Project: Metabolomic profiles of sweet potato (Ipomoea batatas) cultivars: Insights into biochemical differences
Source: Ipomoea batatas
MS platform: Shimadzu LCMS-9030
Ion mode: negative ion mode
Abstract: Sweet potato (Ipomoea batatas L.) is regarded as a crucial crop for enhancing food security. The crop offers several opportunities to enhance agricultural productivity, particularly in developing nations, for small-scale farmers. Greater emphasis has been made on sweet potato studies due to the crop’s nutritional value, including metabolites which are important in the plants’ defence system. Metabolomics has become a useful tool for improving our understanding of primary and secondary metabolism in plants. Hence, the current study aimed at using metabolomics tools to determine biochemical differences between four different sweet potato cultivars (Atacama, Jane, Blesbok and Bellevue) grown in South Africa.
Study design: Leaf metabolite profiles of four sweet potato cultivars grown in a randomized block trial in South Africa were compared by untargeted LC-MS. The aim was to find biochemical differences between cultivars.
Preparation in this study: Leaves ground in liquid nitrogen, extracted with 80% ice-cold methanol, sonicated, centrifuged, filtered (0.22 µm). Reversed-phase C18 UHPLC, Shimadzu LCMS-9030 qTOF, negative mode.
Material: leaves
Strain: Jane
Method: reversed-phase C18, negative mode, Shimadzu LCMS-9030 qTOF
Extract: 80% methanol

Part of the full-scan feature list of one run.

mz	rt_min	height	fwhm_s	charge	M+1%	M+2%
619.2626	4.84	2.0e3	6	-	-	-
489.2141	4.84	1.6e3	9	-	-	-
537.2616	4.85	3.6e3	5	-	-	-
239.1289	4.86	1.6e3	4	-	-	-
551.2140	4.86	1.5e3	6	-	-	-
515.2864	4.86	2.4e3	9	-	-	-
538.2361	4.86	1.2e3	5	2	60	-
583.2768	4.87	1.6e3	3	-	-	-
287.2228	4.87	2.4e3	6	-	-	-
236.1053	4.87	2.2e3	5	1	20	-
221.1545	4.87	1.2e3	4	-	-	-
538.2641	4.88	1.2e3	5	-	-	-
321.1380	4.88	3.5e3	6	-	-	-
515.2475	4.88	1.1e3	2	-	-	-
749.3373	4.89	2.7e3	6	-	-	-
799.3984	4.89	1.6e3	6	1	47	-
223.1105	4.89	1.4e3	7	-	-	-
361.1637	4.90	2.6e3	5	-	-	-
711.2694	4.90	1.8e3	6	-	-	-
442.1912	4.90	1.7e3	7	-	-	-
755.2593	4.90	1.3e3	5	-	-	-
750.3414	4.90	1.2e3	4	-	-	-
663.2673	4.91	2.0e3	6	-	-	-
503.0997	4.93	2.0e3	6	1	32	-
581.2424	4.95	1.4e3	1	-	-	-
341.2337	4.96	1.4e3	11	-	-	-
825.2997	4.96	1.2e3	7	1	57	-
441.2506	4.97	2.4e3	5	-	-	-
488.3752	4.97	1.5e3	3	-	-	-
583.2167	4.97	4.4e3	6	1	31	-
993.4704	4.97	3.3e3	4	-	-	-
972.4921	4.97	2.8e3	4	-	-	-
463.2555	4.97	1.2e3	6	-	-	-
889.4311	4.97	1.8e3	5	1	39	-
505.2662	4.97	1.5e3	6	-	-	-
585.1653	4.97	1.1e3	5	-	-	-
621.2153	4.98	2.3e3	7	-	-	-
567.2214	4.98	1.2e3	6	-	-	-
509.2376	4.98	2.8e3	6	-	-	-
563.2777	4.98	2.5e3	5	1	36	-
521.2167	4.98	1.4e3	5	-	-	-
994.4737	4.99	2.1e3	4	1	39	-
727.3784	4.99	1.5e3	5	1	47	-
487.8567	4.99	1.1e3	1	-	-	-
488.4195	4.99	1.2e3	1	-	-	-
973.4942	4.99	1.1e3	5	-	-	-
543.1988	5.00	1.6e3	6	-	-	-
488.3903	5.00	1.3e3	2	-	-	-
417.1923	5.01	1.5e3	7	-	-	-
817.3656	5.01	1.2e3	5	-	-	-
488.4130	5.01	1.2e3	3	-	-	-
487.3902	5.02	4.3e3	5	-	-	-
424.0676	5.02	1.2e3	4	-	-	-
727.2415	5.02	2.9e3	6	1	59	-
737.3619	5.05	2.9e3	10	-	-	-
727.3331	5.05	1.3e3	7	-	-	-
435.2162	5.05	3.1e3	7	-	-	-
571.3135	5.06	3.3e3	8	-	-	-
691.3550	5.06	1.5e3	7	1	38	-
437.2140	5.06	1.3e3	5	-	-	-
738.3648	5.07	1.3e3	10	1	42	-
559.2575	5.11	1.4e3	8	-	-	-
842.4126	5.11	1.9e3	6	1	40	-
661.2783	5.11	1.2e3	15	-	-	-
573.3282	5.11	1.8e3	6	-	-	-
521.2772	5.12	1.5e3	8	-	-	-
564.2807	5.12	1.7e3	6	1	41	-
563.2774	5.14	4.5e3	6	-	-	-
604.2857	5.15	2.5e3	6	-	-	-
669.2545	5.15	1.5e3	6	-	-	-
523.2921	5.16	1.4e3	9	-	-	-
477.2237	5.17	1.5e3	6	-	-	-
403.1771	5.21	1.3e3	5	-	-	-
593.1316	5.22	4.0e3	5	1	33	-
903.4463	5.24	3.1e3	6	-	-	-
904.4502	5.26	1.5e3	6	-	-	-
869.4052	5.26	1.5e3	6	-	-	-
742.3972	5.27	1.1e3	5	-	-	-
549.1049	5.27	3.6e3	5	-	-	-
561.2723	5.28	3.6e3	6	1	44	-
565.2791	5.28	3.5e3	8	1	34	40
741.3926	5.28	2.5e3	6	-	-	-
733.3457	5.28	2.0e3	6	-	-	-
550.1081	5.29	1.2e3	6	-	-	-
653.4429	5.29	2.3e3	6	1	42	-
529.3027	5.29	1.6e3	10	-	-	-
468.2074	5.30	1.4e3	7	-	-	-
576.3119	5.31	1.6e3	10	-	-	-
253.1025	5.33	1.5e3	8	-	-	-
779.3306	5.35	1.2e3	10	-	-	-
593.2646	5.35	2.4e3	8	-	-	-
617.3154	5.37	1.7e3	4	-	-	-
431.1847	5.37	1.8e3	4	-	-	-
354.2267	5.39	1.4e3	5	-	-	-
287.2421	5.39	1.2e3	5	-	-	-
617.3050	5.42	2.0e3	2	1	45	-
310.2106	5.43	2.4e3	5	-	-	-
377.1951	5.44	1.4e3	5	-	-	-
307.1915	5.44	1.1e3	5	-	-	-
471.2601	5.45	2.0e3	12	-	-	-
497.2766	5.45	1.2e3	6	-	-	-
451.2346	5.47	1.4e3	7	-	-	-
479.2429	5.48	1.4e3	5	-	-	-
517.1170	5.48	3.0e3	6	-	-	-
360.2760	5.49	1.4e3	6	-	-	-
617.2988	5.50	2.2e3	13	-	-	-
629.2613	5.53	1.4e3	11	1	39	-
585.2717	5.53	2.0e3	19	-	-	-
447.1349	5.56	2.2e3	7	1	29	-
429.2492	5.57	1.1e3	11	-	-	-
325.2017	5.57	1.2e3	6	-	-	-
469.2445	5.59	1.5e3	8	1	30	-
693.3351	5.61	2.6e3	5	-	-	-
633.4022	5.61	2.2e3	5	-	-	-
573.2713	5.61	1.8e3	13	-	-	-
555.2609	5.67	3.9e3	9	1	38	-
719.2994	5.67	1.6e3	10	-	-	-
629.2272	5.68	2.3e3	5	-	-	-
233.1548	5.68	1.7e3	6	-	-	-
739.2753	5.68	1.2e3	10	-	-	-
311.2232	5.69	1.3e3	5	-	-	-
735.3034	5.70	1.2e3	9	-	-	-
291.1965	5.72	2.4e3	5	-	-	-
588.2908	5.73	1.6e3	30	-	-	-
631.2771	5.73	1.7e3	6	1	49	-
629.2615	5.74	1.2e3	5	-	-	-
587.2872	5.75	4.2e3	32	-	-	-
221.1549	5.75	1.2e3	6	-	-	-
750.3214	5.76	1.5e3	11	-	-	-
825.4152	5.76	1.4e3	6	-	-	-
749.3177	5.78	3.0e3	29	-	-	-
431.2446	5.78	1.6e3	5	-	-	-
433.2598	5.80	1.5e3	5	-	-	-
461.2317	5.82	2.2e3	9	-	-	-
126.9046	5.82	2.3e3	107	-	-	-
144.9231	5.89	1.4e3	20	-	-	-
269.1314	5.89	1.5e3	7	-	-	-
707.3509	5.90	4.5e3	5	1	34	-
531.2819	5.90	2.1e3	5	-	-	-
315.2543	5.91	1.2e3	7	-	-	-
695.3510	5.93	2.2e3	6	-	-	-
673.2171	5.98	1.6e3	5	-	-	-
361.2000	6.00	3.0e3	6	-	-	-
741.1480	6.01	2.0e3	5	-	-	-
393.1378	6.01	1.2e3	6	-	-	-
291.1967	6.03	1.7e3	6	-	-	-
709.3226	6.03	1.3e3	7	-	-	-
461.2549	6.04	3.7e3	6	-	-	-
720.3546	6.05	3.8e3	7	-	-	-
673.3451	6.05	1.8e3	7	-	-	-
837.4143	6.05	1.3e3	8	-	-	-
883.4199	6.06	2.8e3	6	-	-	-
462.2582	6.06	1.3e3	6	-	-	-
493.2814	6.06	4.0e3	6	1	36	-
884.4237	6.08	1.5e3	6	-	-	-
250.1449	6.09	3.0e3	6	1	20	-
341.1795	6.09	1.1e3	2	-	-	-
721.2241	6.11	2.4e3	6	-	-	-
315.2544	6.12	1.5e3	5	-	-	-
720.2250	6.12	4.0e3	6	-	-	-
381.2075	6.14	2.1e3	4	-	-	-
463.2485	6.16	2.7e3	5	-	-	-
461.2318	6.16	1.4e3	5	-	-	-
545.2977	6.17	2.7e3	2	1	28	-
547.2697	6.17	2.7e3	2	1	33	46
779.3244	6.19	4.5e3	3	1	37	-
793.4363	6.19	1.5e3	3	-	-	-
675.6436	6.19	1.3e3	1	-	-	-
724.3276	6.19	3.4e3	5	-	-	-
724.1327	6.19	1.8e3	5	-	-	-
808.4923	6.19	1.4e3	1	-	-	-
724.2975	6.20	4.0e3	2	-	-	-
676.5498	6.20	2.0e3	5	-	-	-
712.5112	6.20	1.8e3	2	-	-	-
792.3056	6.20	1.3e3	16	-	-	-
723.3222	6.20	3.9e3	2	-	-	-
723.5707	6.20	3.2e3	7	-	-	-
765.3928	6.20	2.8e3	14	-	-	-
724.5329	6.20	2.6e3	1	-	-	-
718.2992	6.20	1.9e3	1	-	-	-
721.7720	6.20	1.7e3	2	-	-	-
677.1289	6.20	1.1e3	3	-	-	-
806.3231	6.21	2.9e3	15	-	-	-
717.8876	6.21	2.6e3	1	-	-	-
807.4801	6.21	2.6e3	3	-	-	-
675.6268	6.21	1.9e3	2	-	-	-
723.9415	6.21	1.9e3	4	-	-	-
277.1525	6.21	1.4e3	3	-	-	-
722.9670	6.21	4.5e3	13	-	-	-
675.7211	6.21	1.9e3	1	3	63	-
677.0969	6.21	1.7e3	2	-	-	-
676.6696	6.21	1.5e3	1	-	-	-
712.5645	6.21	1.4e3	2	-	-	-
724.6111	6.21	1.2e3	7	-	-	-
676.0756	6.21	1.2e3	1	-	-	-
721.8647	6.21	4.6e3	6	-	-	-
722.8755	6.21	4.0e3	6	-	-	-
725.4962	6.21	1.8e3	6	-	-	-
723.9072	6.21	1.7e3	6	-	-	-
718.3618	6.21	1.6e3	3	-	-	-
